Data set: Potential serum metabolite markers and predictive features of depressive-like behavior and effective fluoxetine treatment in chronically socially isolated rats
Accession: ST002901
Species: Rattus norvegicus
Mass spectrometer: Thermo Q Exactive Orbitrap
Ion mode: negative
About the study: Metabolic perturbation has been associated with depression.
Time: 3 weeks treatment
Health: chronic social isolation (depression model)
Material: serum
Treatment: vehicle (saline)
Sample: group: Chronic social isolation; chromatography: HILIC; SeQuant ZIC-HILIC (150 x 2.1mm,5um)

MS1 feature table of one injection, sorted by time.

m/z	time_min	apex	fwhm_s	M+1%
258.082	16.46	1.7e4	20	-
316.115	16.46	1.1e4	30	-
138.095	16.52	3.9e5	13	-
521.327	16.52	3.6e5	13	-
89.022	16.52	2.8e5	63	-
263.136	16.52	2.1e5	13	-
369.198	16.52	1.7e5	13	-
132.081	16.52	1.1e5	13	-
182.110	16.52	1.0e5	13	-
319.034	16.52	1.0e5	13	-
114.057	16.52	8.7e4	13	-
273.029	16.52	7.4e4	16	-
209.081	16.52	7.3e4	16	-
741.447	16.52	6.5e4	13	-
437.248	16.52	6.4e4	13	-
584.323	16.52	5.8e4	13	-
557.304	16.52	4.6e4	16	-
178.052	16.52	4.4e4	182	-
229.118	16.52	4.1e4	13	-
383.192	16.52	3.8e4	13	-
236.100	16.52	3.7e4	16	-
447.140	16.52	3.5e4	13	-
112.089	16.52	3.0e4	13	-
611.359	16.52	3.0e4	13	-
128.046	16.52	2.8e4	59	-
211.079	16.52	2.5e4	13	-
303.062	16.52	2.4e4	13	-
251.100	16.52	2.3e4	13	-
415.203	16.52	1.8e4	13	-
165.057	16.52	1.6e4	43	-
559.302	16.52	1.4e4	13	-
123.010	16.52	1.2e4	116	-
94.040	16.52	1.2e4	703	-
469.780	16.52	1.2e4	53	-
134.037	16.52	1.1e4	63	-
437.186	16.52	1.1e4	13	-
128.054	16.52	8.3e3	36	-
128.037	16.57	1.2e5	371	-
89.002	16.57	6.8e4	23	-
285.118	16.57	3.7e4	23	-
